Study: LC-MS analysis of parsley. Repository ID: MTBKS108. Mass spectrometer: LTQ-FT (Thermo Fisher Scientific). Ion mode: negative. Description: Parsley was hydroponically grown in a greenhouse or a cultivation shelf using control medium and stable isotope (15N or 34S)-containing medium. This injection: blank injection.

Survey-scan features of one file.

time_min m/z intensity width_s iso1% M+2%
69.54 1105.0000 9.2e2 39 - -
69.60 736.6742 1.6e3 134 - -
69.60 850.0073 1.1e3 171 - -
69.72 581.5745 1.9e3 17 - -
69.72 613.8830 1.2e3 14 - -
69.72 344.9794 8.8e2 42 - -
69.78 849.9924 9.5e2 45 - -
69.78 563.3076 8.1e2 361 - -
69.84 581.5826 2.3e3 59 - -
69.84 650.0055 1.7e3 24 - -
69.84 289.1844 1.6e3 416 - -
69.84 613.8960 1.4e3 24 - -
69.84 356.4611 8.0e2 84 - -
69.89 1104.9773 9.6e2 31 - -
69.95 243.1605 1.8e3 14 - -
70.01 326.1880 2.7e3 45 - -
70.01 650.0325 8.4e2 41 - -
70.07 649.9936 2.1e3 31 - -
70.07 526.1882 2.1e3 14 - -
70.07 480.4359 1.6e3 56 - -
70.07 520.2167 1.4e3 73 21 -
70.07 442.0040 9.5e2 31 - -
70.12 526.1992 2.3e3 17 - -
70.12 650.0127 2.1e3 35 - -
70.12 480.4437 1.7e3 14 - -
70.12 613.8980 1.6e3 56 - -
70.12 690.6314 1.4e3 42 - -
70.12 831.5023 1.3e3 403 - -
70.12 786.4442 1.3e3 192 - -
70.12 552.5096 1.2e3 49 - -
70.12 442.0110 1.0e3 94 - -
70.18 784.4477 1.8e3 274 - -
70.18 380.9769 1.8e3 510 - -
70.18 492.1271 1.6e3 280 - -
70.29 581.5956 2.2e3 38 - -
70.29 480.4498 1.4e3 42 - -
70.29 690.6413 1.3e3 38 - -
70.29 1105.0042 1.1e3 42 - -
70.29 789.2942 8.3e2 147 - -
70.29 613.9168 8.0e2 31 - -
